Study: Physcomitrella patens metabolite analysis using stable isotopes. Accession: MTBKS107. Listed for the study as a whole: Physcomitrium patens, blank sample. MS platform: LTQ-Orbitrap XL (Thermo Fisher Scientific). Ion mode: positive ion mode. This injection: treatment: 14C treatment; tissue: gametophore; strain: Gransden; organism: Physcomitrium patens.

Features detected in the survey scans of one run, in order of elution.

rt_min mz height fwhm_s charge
17.35 523.095 4.9e4 9 -
17.35 350.135 4.0e4 7 -
17.35 522.092 3.9e4 9 -
17.35 220.118 3.5e4 7 -
17.35 486.201 3.1e4 9 -
17.35 456.244 3.1e4 12 -
17.35 524.098 3.0e4 9 -
17.35 485.198 2.9e4 9 -
17.35 351.138 2.9e4 10 -
17.38 429.216 9.1e4 11 1
17.38 428.213 7.8e4 15 -
17.40 411.186 1.5e5 12 -
17.40 413.193 7.0e4 12 1
17.40 393.176 3.1e4 15 -
17.42 244.144 2.4e5 7 -
17.42 314.223 2.0e5 9 -
17.42 286.191 1.8e5 9 -
17.42 380.320 1.5e5 10 -
17.42 315.226 1.5e5 9 -
17.42 287.195 1.4e5 9 -
17.42 412.190 1.4e5 12 -
17.42 245.148 1.3e5 10 -
17.42 316.229 9.5e4 9 -
17.42 288.198 7.3e4 7 -
17.42 381.323 6.7e4 9 1
17.42 246.151 6.5e4 10 -
17.42 120.081 4.6e4 7 -
17.42 317.233 4.3e4 10 -
17.42 287.231 4.3e4 9 -
17.42 289.201 3.5e4 9 -
17.42 191.667 3.4e4 9 -
17.42 388.087 3.3e4 14 -
17.42 300.207 3.1e4 9 -
17.42 247.155 3.0e4 9 -
17.45 286.228 6.7e4 10 -
17.45 436.292 4.9e4 10 -
17.45 409.273 4.5e4 10 -
17.45 389.091 3.7e4 15 -
17.45 437.295 3.2e4 10 -
17.45 410.276 3.1e4 10 -
17.47 170.160 2.1e5 9 1
17.47 170.661 9.1e4 9 1
17.47 214.655 4.2e4 16 -
17.47 215.156 3.4e4 9 -
17.49 339.312 2.1e5 10 -
17.49 294.101 1.6e5 7 -
17.49 340.315 9.6e4 10 -
17.49 295.104 5.7e4 7 -
17.49 341.319 4.7e4 10 -
17.52 302.208 1.0e5 8 -
17.52 303.211 6.0e4 8 -
17.54 328.233 6.7e4 8 1
17.54 304.214 3.0e4 8 -
17.57 359.281 1.5e5 8 -
17.57 300.202 1.1e5 9 1
17.57 360.284 8.5e4 8 -
17.57 180.144 7.7e4 9 -
17.57 361.287 6.1e4 6 -
17.57 180.646 5.6e4 8 -
17.57 262.143 5.0e4 9 -
17.57 283.175 4.7e4 9 -
17.57 313.103 4.4e4 8 -
17.57 261.150 4.2e4 8 -
17.57 262.154 3.5e4 8 1
17.57 314.106 3.5e4 8 -
17.57 362.291 3.1e4 8 -
17.57 181.147 3.1e4 8 -
17.60 522.285 9.2e4 8 -
17.60 368.155 7.9e4 8 -
17.60 523.289 7.4e4 6 -
17.60 132.102 4.9e4 8 -
17.60 521.282 4.9e4 6 -
17.60 369.159 4.6e4 8 1
17.60 171.065 3.5e4 8 -
17.62 190.077 8.9e4 5 -
17.62 555.219 3.3e4 7 -
17.65 182.985 1.9e5 26 -
17.65 209.111 1.4e5 7 -
17.65 409.187 1.3e5 7 -
17.65 410.190 8.7e4 7 -
17.65 411.194 4.8e4 6 -
17.65 210.114 4.5e4 7 -
17.65 191.081 3.8e4 9 -
17.65 146.060 3.8e4 7 -
17.67 190.162 2.1e5 6 1
17.67 314.223 1.8e5 9 -
17.67 272.176 1.7e5 9 -
17.67 315.226 1.2e5 9 -
17.67 380.320 1.1e5 9 -
17.67 273.179 1.0e5 9 -
17.67 274.182 7.5e4 7 -
17.67 316.229 7.1e4 9 -
17.67 286.228 6.0e4 9 -
17.67 381.323 5.7e4 9 1
17.67 287.231 4.4e4 7 -
17.67 410.276 4.3e4 9 -
17.67 317.233 3.6e4 9 -
17.70 409.273 6.1e4 9 -
17.70 436.292 2.9e4 10 -
17.72 321.184 1.5e5 7 -
17.72 322.188 1.0e5 7 -
17.72 371.641 7.1e4 9 2
17.72 323.191 6.5e4 7 -
17.72 227.983 3.7e4 285 -
17.72 373.312 3.0e4 12 3
17.74 390.187 1.6e5 8 -
17.74 391.191 1.5e5 8 -
17.74 158.003 1.3e5 32 -
17.74 392.194 7.6e4 8 -
17.74 393.197 3.5e4 8 1
17.77 180.159 9.4e4 13 1
17.77 152.128 5.3e4 12 -
17.83 324.200 2.4e5 8 -
17.83 325.203 1.3e5 8 -
17.83 428.302 8.2e4 8 -
17.83 214.655 7.8e4 8 -
17.83 326.207 7.2e4 8 -
17.83 429.306 4.9e4 8 -
17.83 215.156 4.7e4 8 -
17.83 215.658 3.4e4 8 -
17.83 430.309 3.1e4 8 -
17.87 398.292 1.8e5 11 -
17.87 199.649 1.6e5 11 2
17.87 399.295 1.3e5 11 -
17.87 400.298 8.5e4 11 -
17.87 436.145 4.4e4 9 -
17.87 401.302 4.4e4 11 -
17.87 201.154 4.1e4 11 -
17.87 437.149 4.0e4 11 -
17.87 178.134 3.4e4 9 -
17.94 581.293 2.9e4 10 -
17.99 182.985 2.0e5 142 -
17.99 171.149 1.3e5 45 -
17.99 158.961 8.9e4 208 -
17.99 436.342 6.9e4 144 -
17.99 601.218 6.5e4 10 -
17.99 602.222 6.2e4 10 -
17.99 600.215 4.3e4 10 -
17.99 603.225 4.2e4 10 1
18.03 164.042 4.3e4 7 -
18.07 465.171 2.2e5 12 -
18.07 299.076 1.3e5 10 -
18.07 300.080 1.3e5 10 -
18.07 466.174 1.1e5 12 -
18.07 163.039 1.1e5 10 -
18.07 390.140 9.5e4 10 -
18.07 301.083 6.5e4 10 -
18.07 411.186 6.2e4 12 -
18.07 148.047 5.4e4 12 -
18.07 391.143 4.4e4 10 1
18.07 499.054 4.3e4 12 -
18.07 500.057 4.1e4 9 -
18.07 165.046 3.4e4 10 -
18.07 302.086 3.1e4 10 -
18.10 147.044 1.2e5 12 -
18.10 467.178 5.9e4 12 1
18.10 283.081 5.7e4 12 -
18.10 284.085 3.7e4 12 -
18.14 390.187 1.7e5 10 -
18.14 391.191 1.5e5 10 -
18.14 392.194 9.7e4 10 1
18.14 265.112 4.4e4 10 -
18.18 550.168 1.9e5 12 -
18.18 450.125 1.2e5 10 -
18.18 451.128 1.1e5 10 1
18.18 348.129 9.2e4 10 -
18.18 324.200 6.6e4 10 -
18.18 349.132 5.0e4 10 -
18.18 392.218 4.7e4 17 -
18.18 323.197 4.7e4 10 -
18.18 325.203 4.5e4 10 -
18.18 151.039 3.2e4 10 -
18.18 393.221 3.1e4 17 -
18.22 549.165 2.2e5 12 -
18.22 548.161 1.7e5 12 -
18.22 551.171 1.2e5 12 1
18.22 294.101 1.2e5 10 -
18.22 362.145 6.9e4 10 -
18.22 514.128 5.6e4 12 -
18.22 515.131 4.7e4 12 -
18.22 363.148 4.7e4 10 -
18.22 295.104 4.6e4 10 -
18.22 513.124 4.6e4 12 -
18.22 516.134 3.4e4 10 1
18.27 427.157 1.1e5 10 -
18.27 428.161 8.1e4 10 -
18.27 384.187 6.2e4 10 -
18.27 404.119 5.5e4 10 -
18.27 385.190 4.9e4 10 -
18.27 429.164 4.9e4 10 -
18.27 367.160 4.7e4 10 -
18.27 465.143 4.5e4 10 -
18.27 387.092 4.3e4 10 -
18.27 464.140 3.9e4 10 -
18.27 405.122 3.7e4 10 -
18.27 368.163 3.4e4 12 -
18.27 388.096 3.2e4 10 -
18.27 349.149 3.1e4 10 -
18.27 412.218 3.0e4 12 -
18.31 163.039 1.9e5 7 -
